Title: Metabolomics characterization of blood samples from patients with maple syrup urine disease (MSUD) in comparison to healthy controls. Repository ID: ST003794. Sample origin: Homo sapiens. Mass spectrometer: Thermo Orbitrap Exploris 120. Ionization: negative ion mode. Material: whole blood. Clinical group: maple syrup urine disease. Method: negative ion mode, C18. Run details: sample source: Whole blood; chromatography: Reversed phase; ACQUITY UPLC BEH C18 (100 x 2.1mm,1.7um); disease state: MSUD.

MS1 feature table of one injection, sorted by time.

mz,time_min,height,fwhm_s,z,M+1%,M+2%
180.0666,0.92,4.1e5,2,1,9,-
117.9287,0.92,4.0e5,10,-,-,-
160.0377,0.92,2.0e5,3,-,-,-
93.0207,0.93,2.3e5,4,-,-,-
187.0099,0.93,2.1e5,4,-,-,-
66.0098,0.93,1.8e5,4,-,-,-
134.8949,0.93,2.9e5,1,-,-,-
144.9235,0.93,1.1e5,2,-,-,-
251.9699,0.93,4.6e4,4,-,-,-
135.0313,0.94,4.7e5,3,1,5,-
160.9390,0.94,6.6e4,2,-,-,-
159.9392,0.95,3.5e5,23,-,-,-
114.9341,0.95,2.0e5,3,-,-,-
135.0430,0.96,1.3e5,1,1,8,-
216.8538,0.96,7.1e5,9,-,-,-
220.9602,0.96,4.0e5,21,-,-,-
135.0313,0.96,2.8e5,4,-,-,-
166.9937,0.96,1.4e5,2,-,-,-
160.0377,0.97,2.1e5,4,-,-,-
66.0098,0.97,1.8e5,4,-,-,-
180.0666,0.98,1.1e5,2,-,-,-
178.9658,0.98,7.5e4,56,-,-,-
164.0717,0.99,2.0e5,5,-,-,-
147.9588,0.99,1.6e5,2,-,-,-
100.9336,1.00,3.6e5,5,-,-,-
114.9341,1.00,1.9e5,16,-,-,-
141.0169,1.01,6.0e5,4,-,-,-
147.9588,1.01,1.4e5,1,-,-,-
163.9526,1.01,8.5e4,25,-,-,-
121.0296,1.01,5.4e4,14,-,-,-
134.8949,1.02,2.3e5,2,-,-,-
166.9937,1.02,1.5e5,23,-,-,-
118.9261,1.02,8.2e4,1,-,-,-
147.9588,1.03,1.4e5,10,-,-,-
216.8538,1.03,6.5e5,2,-,-,-
66.0098,1.03,1.8e5,6,-,-,-
176.9703,1.03,1.7e5,9,-,-,-
144.9235,1.04,1.2e5,14,-,-,-
127.0013,1.04,2.2e5,25,-,-,-
93.0207,1.04,2.2e5,8,-,-,-
80.9168,1.05,7.8e5,1,-,-,-
216.8538,1.05,6.6e5,2,-,-,-
78.9189,1.05,7.6e5,4,-,-,-
176.9703,1.05,1.5e5,3,1,10,-
235.9662,1.05,5.1e4,10,-,-,-
141.0170,1.06,5.8e5,3,-,-,-
220.9602,1.06,4.0e5,5,-,-,-
235.9665,1.06,5.6e4,8,-,-,-
118.9260,1.07,8.9e4,1,-,-,-
158.9391,1.07,6.9e5,1,-,-,-
158.9394,1.08,6.3e5,1,-,-,-
220.9602,1.08,4.0e5,1,-,-,-
120.0317,1.08,3.9e5,2,-,-,-
135.0425,1.10,1.5e5,6,-,-,-
121.0156,1.10,1.1e5,14,-,-,-
117.9287,1.10,3.5e5,1,-,-,-
164.0717,1.10,2.0e5,4,-,-,-
93.0208,1.10,2.0e5,2,-,-,-
176.9501,1.10,1.5e5,4,-,-,-
175.9526,1.10,6.3e4,44,-,-,-
220.9602,1.10,3.9e5,2,-,-,-
160.0377,1.10,2.1e5,7,-,-,-
75.0088,1.10,9.6e4,4,-,-,-
100.9336,1.11,3.0e5,12,-,-,-
130.9648,1.11,7.6e4,31,-,-,-
117.9287,1.12,3.6e5,6,-,-,-
237.9715,1.12,7.7e4,58,-,-,-
156.9909,1.14,1.1e5,4,-,-,-
115.0401,1.14,1.2e5,6,-,-,-
187.0099,1.14,9.4e4,13,-,-,-
160.9390,1.14,5.7e4,7,-,-,-
222.9556,1.15,1.7e5,63,-,-,-
176.9501,1.15,1.5e5,1,-,-,-
164.0717,1.15,2.1e5,3,-,-,-
135.0426,1.18,1.3e5,2,-,-,-
121.0156,1.18,1.1e5,6,-,-,-
176.9703,1.18,1.6e5,5,-,-,-
93.0207,1.19,2.2e5,5,-,-,-
164.0717,1.19,2.0e5,2,-,-,-
411.9356,1.19,1.3e5,54,-,-,-
75.0088,1.19,1.0e5,21,-,-,-
160.0379,1.20,1.9e5,2,-,-,-
410.9379,1.20,6.8e4,53,-,-,-
147.9588,1.20,1.4e5,3,-,-,-
233.8671,1.20,1.1e5,52,-,-,-
120.0316,1.21,4.3e5,16,-,-,-
160.0377,1.22,2.3e5,2,-,-,-
160.9388,1.22,5.1e4,3,-,-,-
160.0380,1.23,2.1e5,2,-,-,-
78.9189,1.25,7.8e5,2,-,-,-
117.9287,1.25,3.5e5,7,-,-,-
176.9703,1.26,1.6e5,2,-,-,-
135.0425,1.26,1.5e5,3,-,-,-
147.9588,1.26,1.4e5,2,-,-,-
237.9779,1.26,8.0e4,58,-,-,-
141.0170,1.28,5.6e5,8,-,-,-
164.0717,1.28,2.1e5,8,-,-,-
121.0156,1.28,1.2e5,8,-,-,-
100.9336,1.28,2.6e5,3,-,-,-
412.9330,1.28,9.3e4,53,-,-,-
93.0207,1.29,2.2e5,4,-,-,-
66.0098,1.29,1.9e5,6,-,-,-
121.0301,1.29,4.5e4,2,-,-,-
80.9168,1.29,7.8e5,3,-,-,-
234.9684,1.30,4.1e4,3,-,-,-
370.9228,1.30,1.7e5,54,-,-,-
147.9588,1.30,1.6e5,3,-,-,-
78.9189,1.31,7.7e5,1,-,-,-
163.9526,1.31,9.2e4,16,-,-,-
117.9287,1.31,3.6e5,7,-,-,-
176.9703,1.31,1.6e5,2,-,-,-
312.8229,1.31,6.4e4,48,-,-,-
160.9390,1.31,5.2e4,7,-,-,-
235.9661,1.32,5.0e4,4,-,-,-
176.9501,1.32,1.4e5,2,-,-,-
368.9273,1.32,4.0e4,50,-,-,-
78.9189,1.33,7.8e5,1,-,-,-
222.9612,1.33,7.0e4,57,-,-,-
100.9336,1.33,2.6e5,1,-,-,-
134.8947,1.34,1.7e5,9,-,-,-
235.9663,1.34,5.7e4,5,-,-,-
100.9336,1.35,2.6e5,6,-,-,-
216.8538,1.36,4.7e5,9,-,-,-
220.9602,1.36,4.5e5,21,-,-,-
93.0207,1.36,2.2e5,6,-,-,-
191.9838,1.36,8.5e4,53,-,-,-
369.9250,1.36,1.4e5,53,-,-,-
410.8269,1.36,4.4e4,36,-,-,-
176.9501,1.37,1.5e5,4,-,-,-
232.8694,1.37,8.0e4,48,-,-,-
176.9703,1.37,1.7e5,4,-,-,-
371.9203,1.37,5.8e4,40,-,-,-
147.9588,1.37,1.5e5,5,-,-,-
158.9391,1.38,6.7e5,4,-,-,-
78.9189,1.39,7.6e5,2,-,-,-
409.8292,1.39,4.9e4,32,-,-,-
176.9501,1.41,1.4e5,4,-,-,-
176.9703,1.42,1.6e5,3,1,9,-
356.9072,1.42,1.1e5,40,-,-,-
120.0316,1.42,4.2e5,4,-,-,-
159.9392,1.42,5.2e5,4,-,-,-
117.9287,1.42,3.3e5,1,-,-,-
217.0031,1.43,4.1e5,34,-,-,-
235.9661,1.43,5.3e4,9,-,-,-
117.9287,1.44,3.0e5,2,-,-,-
121.0302,1.44,5.3e4,1,-,-,-
93.0207,1.45,2.2e5,6,-,-,-
235.9664,1.45,5.2e4,15,-,-,-
78.9189,1.46,7.3e5,1,-,-,-
355.9094,1.46,9.1e4,43,-,-,-
176.9501,1.46,1.5e5,3,-,-,-
89.0244,1.47,3.3e5,1,-,-,-
117.9287,1.47,2.9e5,7,-,-,-
142.9249,1.47,1.7e5,3,-,-,-
147.9588,1.48,1.4e5,6,-,-,-
121.0156,1.48,1.1e5,7,-,-,-
89.0244,1.49,3.5e5,2,-,-,-
163.9526,1.49,1.0e5,16,-,-,-
235.9794,1.49,9.8e4,5,-,-,-
120.0316,1.50,4.3e5,3,-,-,-
127.0013,1.50,2.4e5,2,-,-,-
235.9675,1.50,5.3e4,6,-,-,-
234.9683,1.50,4.2e4,8,-,-,-
160.0377,1.50,2.3e5,9,-,-,-
176.9703,1.50,1.8e5,9,-,-,-
203.9461,1.51,3.3e5,2,-,-,-
237.9746,1.51,1.1e5,60,-,-,-
160.9309,1.51,6.0e4,3,-,-,-
141.0170,1.51,5.9e5,4,-,-,-
130.9649,1.52,9.3e4,27,-,-,-
397.9199,1.52,8.7e4,39,-,-,-
99.9257,1.52,5.2e4,6,-,-,-
220.9602,1.53,4.3e5,10,1,8,-
120.0316,1.53,4.2e5,2,-,-,-
160.9385,1.53,2.1e5,8,1,13,-
131.0714,1.53,1.1e5,2,-,-,-
514.7134,1.53,9.4e4,1,-,-,-
396.9222,1.53,4.3e4,31,-,-,-
162.9312,1.54,2.0e5,11,-,-,-
202.9874,1.54,1.8e5,28,-,-,-
147.9588,1.54,1.5e5,1,-,-,-
207.9424,1.54,9.2e4,47,-,-,-
218.0064,1.54,4.3e4,13,-,-,-
238.9688,1.54,2.7e5,18,-,-,-
161.0455,1.54,1.3e5,17,-,-,-
413.9308,1.54,5.3e4,38,-,-,-
130.9442,1.55,5.0e5,1,-,-,-
178.0508,1.55,6.0e4,2,-,-,-
147.0451,1.55,4.2e4,2,-,-,-
174.9547,1.55,3.8e5,55,-,-,-
200.8588,1.55,7.5e4,2,-,-,-
398.9175,1.55,6.3e4,34,-,-,-
120.0316,1.55,4.2e5,2,-,-,-
188.9863,1.55,2.5e5,2,-,-,-
137.0357,1.55,7.2e4,2,-,-,-
173.9866,1.55,4.3e4,3,-,-,-
444.0330,1.56,5.6e4,1,-,-,-
715.8009,1.56,1.2e5,1,2,96,-
373.2093,1.56,9.5e4,2,1,19,-
629.2706,1.56,6.4e4,1,-,-,-
443.0356,1.56,4.3e4,1,-,-,-
138.0561,1.57,1.7e5,1,-,-,-
672.2850,1.57,7.5e4,1,2,98,-
147.0451,1.57,5.7e4,1,-,-,-
281.9712,1.57,4.4e4,2,-,-,-
174.9511,1.57,2.5e5,3,1,16,-
130.0873,1.57,7.1e4,6,-,-,-
217.0031,1.58,5.0e5,10,-,-,-
93.0207,1.58,2.3e5,6,-,-,-
160.9310,1.58,9.2e4,6,-,-,-
99.9257,1.58,7.4e4,6,-,-,-
215.1401,1.58,4.5e4,2,-,-,-
190.0543,1.58,5.9e5,1,1,6,6
162.9338,1.58,3.2e5,7,-,-,-
117.9287,1.58,2.3e5,22,-,-,-
131.0714,1.59,7.5e5,2,1,7,-
165.0750,1.59,3.6e5,2,-,-,-
157.9447,1.59,1.2e5,8,-,-,-
165.0418,1.59,9.6e4,2,-,-,-
143.9156,1.59,8.2e4,4,-,-,-
289.9796,1.59,5.2e4,2,-,-,-
213.9939,1.59,4.6e4,2,-,-,-
190.0543,1.59,5.7e5,1,1,6,6
187.0976,1.59,2.8e5,2,-,-,-
160.9311,1.59,1.0e5,5,-,-,-
120.0316,1.60,4.5e5,10,-,-,-
115.9207,1.60,2.6e5,5,-,-,-
160.9319,1.60,9.3e4,4,-,-,-
147.0451,1.60,3.6e5,1,1,11,-
188.0023,1.60,2.6e5,2,-,-,-
341.0315,1.60,2.6e5,2,1,15,-
340.0336,1.60,1.4e5,2,-,-,-
327.0160,1.60,1.3e5,2,-,-,-
246.0747,1.60,8.6e4,1,-,-,-
342.0290,1.60,6.5e4,2,-,-,-
326.0182,1.60,4.3e4,2,-,-,-
238.9128,1.60,3.1e5,11,-,-,-
435.6879,1.60,1.2e5,1,2,46,-
617.7373,1.60,1.2e5,1,-,-,-
237.9164,1.60,8.4e4,7,-,-,-
446.0891,1.60,5.8e4,1,-,-,-
215.0925,1.60,5.1e4,4,-,-,-
516.9934,1.60,4.6e4,2,-,-,-
251.1037,1.60,4.3e4,2,-,-,-
410.0755,1.60,4.1e4,1,-,-,-
239.9127,1.61,4.8e4,13,-,-,-
124.0404,1.61,4.5e4,5,-,-,-
204.9812,1.61,4.6e5,2,1,6,-
208.0615,1.61,2.6e5,2,1,13,-
459.0504,1.61,1.4e5,1,-,-,-
201.1132,1.61,1.2e5,3,-,-,-
186.1136,1.61,4.9e4,2,-,-,-
411.0733,1.61,4.2e4,3,-,-,-
89.0244,1.62,4.1e5,7,-,-,-
211.0836,1.62,9.9e4,2,-,-,-
199.0071,1.62,8.4e4,2,-,-,-
423.1522,1.62,6.7e4,2,-,-,-
826.0760,1.62,5.7e4,2,-,-,-
940.4314,1.62,2.0e5,2,3,134,-
171.1026,1.62,2.0e5,2,-,-,-
182.0459,1.62,6.2e4,2,-,-,-
245.1395,1.62,6.0e4,2,-,-,-
277.9763,1.63,2.3e5,2,-,-,-
305.0178,1.63,1.5e5,3,-,-,-
157.0871,1.63,8.8e4,13,-,-,-
172.0979,1.63,5.6e4,3,-,-,-
134.0611,1.63,5.3e4,2,-,-,-
689.3554,1.63,1.0e5,2,2,60,-
844.7277,1.63,8.7e4,1,3,85,-
85.0659,1.63,7.1e4,3,-,-,-
606.1877,1.63,7.0e4,2,-,-,-
199.0976,1.63,6.2e4,5,-,-,-
375.0595,1.63,6.1e4,2,-,-,-
229.9811,1.63,5.1e4,3,-,-,-
484.7334,1.63,4.5e4,2,-,-,-
653.8368,1.63,4.5e4,2,-,-,-
217.1082,1.63,4.3e4,4,-,-,-
228.9810,1.64,3.3e5,4,1,9,-
160.9384,1.64,3.0e5,15,-,-,-
306.0156,1.64,2.0e5,3,1,14,-
281.1007,1.64,9.4e4,2,-,-,-
292.0000,1.64,6.8e4,3,-,-,-
307.0133,1.64,6.6e4,2,-,-,-
241.1193,1.64,6.4e4,4,-,-,-
285.0857,1.64,5.3e4,2,-,-,-
245.9944,1.64,4.9e4,2,-,-,-
366.0267,1.64,4.8e4,2,-,-,-
603.3130,1.64,4.6e4,2,2,83,-
375.1661,1.64,4.5e4,2,-,-,-
449.0865,1.64,4.2e4,2,-,-,-
172.9914,1.64,4.5e5,1,-,-,-
391.1512,1.64,2.1e5,2,1,24,-
211.0588,1.64,1.4e5,3,-,-,-
165.0557,1.64,1.4e5,3,-,-,-
183.1027,1.64,1.2e5,5,-,-,-
263.1038,1.64,1.1e5,2,-,-,-
227.1401,1.64,9.7e4,3,-,-,-
380.0423,1.64,7.9e4,3,-,-,-
376.0573,1.64,6.8e4,2,-,-,-
383.1445,1.64,6.4e4,2,-,-,-
696.3632,1.64,6.2e4,2,2,94,-
217.0654,1.64,6.2e4,3,-,-,-
450.0840,1.64,5.7e4,1,-,-,-
197.0431,1.64,5.5e4,3,-,-,-
379.0446,1.64,5.4e4,2,-,-,-
244.9966,1.64,5.3e4,2,-,-,-
184.0979,1.64,4.7e4,2,-,-,-
204.0796,1.64,4.4e4,2,-,-,-
273.1344,1.64,4.1e4,11,-,-,-
229.1558,1.64,3.7e5,2,1,15,-
131.9443,1.64,2.1e5,5,-,-,-
210.0772,1.64,8.9e4,2,-,-,-
184.9911,1.64,6.6e4,3,-,-,-
763.3687,1.64,6.2e4,2,2,78,-
727.3996,1.64,6.2e4,2,-,-,-
101.9338,1.65,2.8e5,6,-,-,-
202.1084,1.65,1.3e5,2,-,-,-
655.3605,1.65,1.0e5,2,2,66,-
678.3469,1.65,8.0e4,2,-,-,-
214.0333,1.65,5.8e4,3,-,-,-
89.0244,1.65,4.0e5,2,-,-,-
105.0172,1.65,3.4e5,4,-,-,-
745.8974,1.65,1.2e5,2,2,105,-
204.0666,1.65,7.8e4,2,-,-,-
584.3233,1.65,6.7e4,2,2,50,-
256.9762,1.65,5.4e4,3,-,-,-
194.0459,1.65,4.6e4,2,-,-,-
575.2764,1.65,4.5e4,1,-,-,-
80.9168,1.66,7.5e5,4,-,-,-
162.9338,1.66,3.5e5,4,-,-,-
215.1289,1.66,3.1e5,2,1,13,-
261.1343,1.66,9.1e4,2,-,-,-
571.2645,1.66,8.5e4,2,2,55,-
384.1218,1.66,7.3e4,3,2,36,-
389.1355,1.66,7.0e4,2,-,-,-
137.0244,1.66,6.7e4,4,-,-,-
144.0455,1.66,4.3e4,3,-,-,-
230.9970,1.66,4.2e4,2,-,-,-
124.0404,1.66,4.0e4,18,-,-,-
78.9189,1.66,7.6e5,2,-,-,-
591.3149,1.66,7.3e4,3,1,40,-
238.0721,1.67,3.3e5,2,1,11,-
89.0244,1.67,4.5e5,4,-,-,-
171.1027,1.67,4.3e5,2,-,-,-
186.0560,1.67,2.1e5,2,1,12,-
166.0510,1.67,1.6e5,4,-,-,-
610.1904,1.67,5.7e4,2,2,69,-
245.1295,1.67,4.5e4,2,-,-,-
80.9168,1.68,7.4e5,1,-,-,-
212.0023,1.68,2.3e5,2,1,11,-
160.9393,1.68,2.0e5,2,-,-,-
218.9968,1.68,9.9e4,2,-,-,-
227.1289,1.68,8.8e4,11,-,-,-
420.1811,1.68,5.2e4,2,-,-,-
615.3259,1.68,4.3e4,2,-,-,-
99.9258,1.68,8.1e4,4,-,-,-
261.1244,1.68,7.0e4,2,-,-,-
439.1293,1.68,5.5e4,2,-,-,-
243.0445,1.68,4.5e4,2,-,-,-
206.9381,1.68,4.3e4,14,-,-,-
240.0878,1.68,4.1e4,2,-,-,-
200.8589,1.69,7.6e5,3,-,-,-
285.1820,1.69,1.5e5,2,1,17,-
271.1664,1.69,5.5e4,4,-,-,-
317.1145,1.69,5.4e4,4,-,-,-
225.1609,1.69,4.6e4,4,-,-,-
104.0208,1.69,3.1e5,3,-,-,-
145.0870,1.69,2.3e5,2,-,-,-
161.0455,1.69,1.3e5,43,-,-,-
462.1918,1.69,1.2e5,2,1,26,-
160.9406,1.69,8.1e4,3,-,-,-
248.9733,1.69,6.4e4,3,-,-,-
213.1132,1.69,5.2e4,10,-,-,-
243.1714,1.69,2.4e5,2,1,13,-
362.1721,1.69,8.8e4,3,-,-,-
316.9789,1.69,7.6e4,11,-,-,-
175.0976,1.69,4.8e4,3,-,-,-
919.0035,1.69,4.5e4,3,2,163,-
160.9421,1.69,4.3e4,8,-,-,-
178.0510,1.70,7.1e5,2,1,8,-
224.0618,1.70,2.9e5,2,2,15,-
134.0611,1.70,1.4e5,2,-,-,-
277.9762,1.70,6.8e4,2,-,-,-
153.0194,1.70,6.3e4,2,-,-,-
458.1600,1.70,4.2e4,2,-,-,-
470.1965,1.70,7.0e5,2,1,25,4
401.2406,1.70,2.2e5,2,1,23,-
157.9447,1.70,1.7e5,20,-,-,-
214.1449,1.70,7.7e4,2,-,-,-
338.2451,1.70,6.9e4,1,-,-,-
468.2019,1.70,5.0e4,2,-,-,-
384.2503,1.70,4.2e4,2,-,-,-
238.0774,1.71,1.1e5,2,2,22,-
398.2661,1.71,9.1e4,2,-,-,-
188.9516,1.71,8.6e4,3,-,-,-
838.9368,1.71,7.4e4,1,2,100,-
356.9072,1.71,6.6e4,7,-,-,-
172.0404,1.71,5.9e4,2,-,-,-
131.9443,1.71,3.5e5,4,-,-,-
189.1132,1.71,2.1e5,2,-,-,-
